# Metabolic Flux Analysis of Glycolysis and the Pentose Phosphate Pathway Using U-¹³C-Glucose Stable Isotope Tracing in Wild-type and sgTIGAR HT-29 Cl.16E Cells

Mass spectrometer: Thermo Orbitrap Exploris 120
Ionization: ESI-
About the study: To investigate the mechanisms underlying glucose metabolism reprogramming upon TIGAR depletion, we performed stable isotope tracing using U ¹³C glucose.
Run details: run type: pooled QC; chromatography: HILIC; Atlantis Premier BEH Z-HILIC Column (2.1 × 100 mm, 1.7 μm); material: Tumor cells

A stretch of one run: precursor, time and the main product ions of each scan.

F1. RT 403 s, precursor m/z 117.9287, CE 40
(117.929 100)
(100.926 20)
(90.010 24)
(74.025 23)
(66.010 4)
(55.918 3)

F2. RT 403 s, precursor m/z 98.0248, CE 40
(98.025 100)
(57.484 5)

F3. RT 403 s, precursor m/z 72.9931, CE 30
(72.993 100)
(67.861 7)

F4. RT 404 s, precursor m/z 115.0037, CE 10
(115.004 49)
(71.014 100)

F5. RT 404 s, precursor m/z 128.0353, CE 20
(128.035 100)
(101.430 2)

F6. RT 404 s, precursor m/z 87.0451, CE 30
(87.045 100)
(57.901 37)
(52.330 33)

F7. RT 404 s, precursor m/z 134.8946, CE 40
(134.895 100)
(108.032 7)
(99.926 4)
(93.021 7)
(92.025 1)
(66.010 12)
(65.015 1)
(51.972 1)

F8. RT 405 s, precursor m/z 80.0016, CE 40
(80.002 100)
(74.014 2)
(71.736 3)
(59.829 3)

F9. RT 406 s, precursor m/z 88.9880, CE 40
(88.988 100)
(60.993 100)

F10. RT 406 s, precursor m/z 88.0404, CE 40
(88.040 100)
(80.816 2)
(71.778 2)
(62.644 2)
(56.991 2)
(56.786 2)

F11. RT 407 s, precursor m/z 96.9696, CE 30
(96.970 76)
(78.959 100)

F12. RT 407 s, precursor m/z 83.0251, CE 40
(83.025 100)
(62.011 5)

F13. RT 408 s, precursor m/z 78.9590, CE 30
(79.030 1)
(79.018 1)
(78.959 100)
(78.919 5)

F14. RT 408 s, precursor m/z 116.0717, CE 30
(116.072 100)
(99.926 15)

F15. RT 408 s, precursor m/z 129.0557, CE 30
(85.030 100)

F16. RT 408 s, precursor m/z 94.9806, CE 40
(94.981 85)
(91.885 8)
(76.970 100)

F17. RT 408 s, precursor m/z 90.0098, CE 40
(90.010 100)
(87.022 5)

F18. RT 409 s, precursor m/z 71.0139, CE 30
(71.014 100)
(52.389 12)

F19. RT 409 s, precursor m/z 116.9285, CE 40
(100.926 61)
(90.010 100)
(74.025 78)
(69.912 12)
(66.010 15)

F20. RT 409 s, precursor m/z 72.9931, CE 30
(73.030 100)
(72.993 32)

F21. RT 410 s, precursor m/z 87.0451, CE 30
(87.045 100)
(74.773 20)
(50.846 20)

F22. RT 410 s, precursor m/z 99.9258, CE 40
(99.926 100)
(72.994 10)
(70.426 6)
(53.534 7)

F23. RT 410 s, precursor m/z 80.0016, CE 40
(80.002 100)
(60.380 3)

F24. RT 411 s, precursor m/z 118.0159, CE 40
(118.016 100)
(100.926 43)
(90.010 34)
(85.945 4)
(74.025 27)
(66.010 8)

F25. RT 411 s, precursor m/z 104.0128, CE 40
(104.013 100)
(78.335 7)
(57.421 5)

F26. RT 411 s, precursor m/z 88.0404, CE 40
(88.040 100)
(76.138 2)

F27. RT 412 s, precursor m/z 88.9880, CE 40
(88.988 100)
(86.402 21)
(60.993 88)
(59.835 23)
(58.854 23)

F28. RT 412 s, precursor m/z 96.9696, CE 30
(96.970 63)
(78.959 100)

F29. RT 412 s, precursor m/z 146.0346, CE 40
(146.036 38)
(128.089 4)
(119.024 14)
(118.016 13)
(117.020 5)
(92.013 8)
(66.010 54)
(61.988 100)
(57.969 5)

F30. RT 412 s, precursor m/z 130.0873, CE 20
(130.087 100)
(61.989 1)

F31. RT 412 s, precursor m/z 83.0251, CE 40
(83.025 100)
(68.002 6)
(60.408 6)

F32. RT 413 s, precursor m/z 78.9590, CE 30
(78.959 100)
(57.022 1)

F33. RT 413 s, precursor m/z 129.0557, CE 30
(129.056 66)
(85.030 100)

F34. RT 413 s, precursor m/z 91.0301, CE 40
(91.030 100)
(60.519 5)
(50.004 32)

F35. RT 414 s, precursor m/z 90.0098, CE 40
(90.010 100)
(72.871 5)
(54.362 6)

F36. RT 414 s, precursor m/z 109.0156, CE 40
(109.016 100)
(86.007 6)
(74.904 8)
(67.030 15)

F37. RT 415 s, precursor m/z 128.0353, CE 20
(128.035 100)
(93.742 2)
(87.867 2)
(59.644 2)
(51.427 2)
(51.423 2)

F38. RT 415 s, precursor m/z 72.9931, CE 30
(72.993 100)
(59.654 7)

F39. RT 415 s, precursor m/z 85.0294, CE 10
(85.030 11)
(85.004 93)
(84.991 100)

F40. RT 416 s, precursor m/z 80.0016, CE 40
(80.002 100)
(79.958 3)
(79.472 2)

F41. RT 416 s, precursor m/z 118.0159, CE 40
(118.016 100)
(100.926 45)
(90.010 45)
(74.025 38)
(66.010 11)

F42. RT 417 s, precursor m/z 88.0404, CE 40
(88.040 100)
(51.685 2)

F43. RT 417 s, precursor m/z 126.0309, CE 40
(126.031 100)
(77.582 21)
(62.221 22)
(57.817 22)

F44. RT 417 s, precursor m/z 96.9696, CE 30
(96.969 72)
(78.959 100)

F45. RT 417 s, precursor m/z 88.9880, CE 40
(88.988 91)
(70.938 33)
(60.993 100)

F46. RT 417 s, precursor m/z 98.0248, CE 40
(98.025 100)
(82.763 11)

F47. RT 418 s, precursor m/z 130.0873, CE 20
(130.087 100)
(88.041 2)

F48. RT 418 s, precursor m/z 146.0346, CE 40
(146.037 25)
(119.024 8)
(119.013 2)
(118.016 10)
(92.013 6)
(66.010 40)
(61.988 100)

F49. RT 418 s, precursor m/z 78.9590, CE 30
(78.959 100)
(67.326 2)
(59.047 2)

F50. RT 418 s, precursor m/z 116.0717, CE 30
(116.072 100)
(99.926 10)

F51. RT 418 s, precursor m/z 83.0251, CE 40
(83.025 100)
(68.002 7)
(57.140 4)

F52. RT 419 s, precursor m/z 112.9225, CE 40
(112.922 10)
(95.007 4)
(68.996 100)

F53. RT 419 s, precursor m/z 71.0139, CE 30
(71.014 100)
(54.112 17)

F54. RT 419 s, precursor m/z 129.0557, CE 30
(129.056 71)
(85.030 100)

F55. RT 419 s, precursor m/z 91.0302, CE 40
(91.030 100)
(81.492 6)
(67.567 5)
(60.617 5)
(54.549 5)
(50.004 27)

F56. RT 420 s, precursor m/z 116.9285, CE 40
(100.926 70)
(90.010 77)
(74.025 100)
(66.010 22)

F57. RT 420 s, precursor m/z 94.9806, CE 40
(94.981 73)
(76.970 100)
(75.982 5)
(68.014 11)

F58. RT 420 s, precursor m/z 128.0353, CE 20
(128.035 100)
(92.130 2)
(62.922 3)

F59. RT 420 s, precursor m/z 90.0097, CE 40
(90.010 100)
(59.102 6)

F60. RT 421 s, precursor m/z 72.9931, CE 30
(72.993 100)
(68.561 5)
